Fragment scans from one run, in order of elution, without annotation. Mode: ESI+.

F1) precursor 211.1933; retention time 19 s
   m/z (Th)  norm. int.
=======================
     88.107        1000

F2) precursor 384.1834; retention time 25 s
   m/z (Th)  norm. int.
=======================
    128.944          94
    227.098          93
    237.079          63
    241.075         160
    331.119         787
    331.139          37
    349.131        1000
    366.155         158
    367.251         611
    367.292          79

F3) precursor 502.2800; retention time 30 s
   m/z (Th)  norm. int.
=======================
     88.113         259
    415.188          48
    415.222         191
    502.283        1000

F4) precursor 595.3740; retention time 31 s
   m/z (Th)  norm. int.
=======================
    209.201        1000
    409.153          41
    409.167         179
    414.950          62
    535.153          94
    578.127          24

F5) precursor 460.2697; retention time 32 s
   m/z (Th)  norm. int.
=======================
     74.098         155
    119.084          13
    135.083          41
    281.135          20
    415.213         307
    460.267        1000

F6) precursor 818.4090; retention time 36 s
   m/z (Th)  norm. int.
=======================
    119.085         109
    135.082          45
    281.131          23
    387.185         330
    404.210         204
    415.214        1000
    415.242          93
    432.245         644
    818.409         818

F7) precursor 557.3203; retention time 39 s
   m/z (Th)  norm. int.
=======================
    143.148        1000

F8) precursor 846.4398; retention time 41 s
   m/z (Th)  norm. int.
=======================
    119.089         113
    281.140          41
    415.215        1000
    432.243         274
    846.434         307

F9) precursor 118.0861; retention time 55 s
   m/z (Th)  norm. int.
=======================
     58.065         115
     58.069         437
     86.100          42
    118.085        1000

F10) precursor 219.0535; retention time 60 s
   m/z (Th)  norm. int.
=======================
     56.970          33
     98.977        1000
    159.000         565
    159.031         784

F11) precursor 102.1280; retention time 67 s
   m/z (Th)  norm. int.
=======================
     60.049         534
     60.083         389
    102.130        1000

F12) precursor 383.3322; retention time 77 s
   m/z (Th)  norm. int.
=======================
    112.923          69
    130.934         229
    172.980         204
    174.923          68
    218.946          38
    256.964         145
    278.969          65
    322.961          46
    322.992         581
    323.026          70
    339.004          71
    383.330        1000

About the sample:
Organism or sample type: Rattus norvegicus
Material: lipid standards
Run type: standard
Method: positive mode
Title: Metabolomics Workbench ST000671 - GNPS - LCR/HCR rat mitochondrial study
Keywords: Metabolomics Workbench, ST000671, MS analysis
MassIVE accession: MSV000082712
